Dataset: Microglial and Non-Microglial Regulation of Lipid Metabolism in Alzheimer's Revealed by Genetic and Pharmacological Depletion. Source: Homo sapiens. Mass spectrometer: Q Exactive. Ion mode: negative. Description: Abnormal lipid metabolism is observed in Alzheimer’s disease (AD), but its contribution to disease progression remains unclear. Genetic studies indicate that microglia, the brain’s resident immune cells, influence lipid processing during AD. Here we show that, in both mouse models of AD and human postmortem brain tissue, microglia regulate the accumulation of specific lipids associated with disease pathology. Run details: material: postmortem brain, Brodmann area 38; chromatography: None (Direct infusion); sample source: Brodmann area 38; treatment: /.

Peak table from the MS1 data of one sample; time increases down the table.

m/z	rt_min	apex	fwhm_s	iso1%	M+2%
608.470	3.83	7.0e4	15	-	-
701.414	3.83	6.6e4	7	-	-
825.926	3.83	5.9e4	11	-	-
802.510	3.84	7.0e4	14	-	-
744.429	3.84	5.5e4	4	-	-
772.543	3.86	4.8e4	3	-	-
806.564	3.86	7.3e4	8	-	-
844.599	3.86	7.0e4	5	-	-
889.571	3.86	6.2e4	8	-	-
795.529	3.86	5.4e4	9	-	-
877.620	3.86	4.8e4	4	-	-
701.487	3.87	6.5e4	4	-	-
845.558	3.87	4.8e4	4	-	-
766.564	3.87	4.8e4	6	-	-
862.646	3.88	6.9e4	2	-	-
699.974	3.88	5.5e4	4	-	-
778.531	3.89	7.6e4	16	-	-
846.783	3.89	5.9e4	8	-	-
975.914	3.89	4.6e4	4	-	-
908.529	3.89	4.5e4	7	-	-
994.935	3.89	4.4e4	3	-	-
984.817	3.90	7.1e4	6	-	-
780.575	3.90	6.2e4	6	-	-
754.532	3.92	4.5e4	5	-	-
822.595	3.93	6.2e4	4	-	-
684.436	3.93	5.7e4	3	-	-
660.547	3.93	5.3e4	7	-	-
753.990	3.95	6.6e4	3	-	-
613.381	3.95	5.5e4	3	-	-
751.522	3.96	4.4e4	3	-	-
841.529	3.96	4.1e4	8	-	-
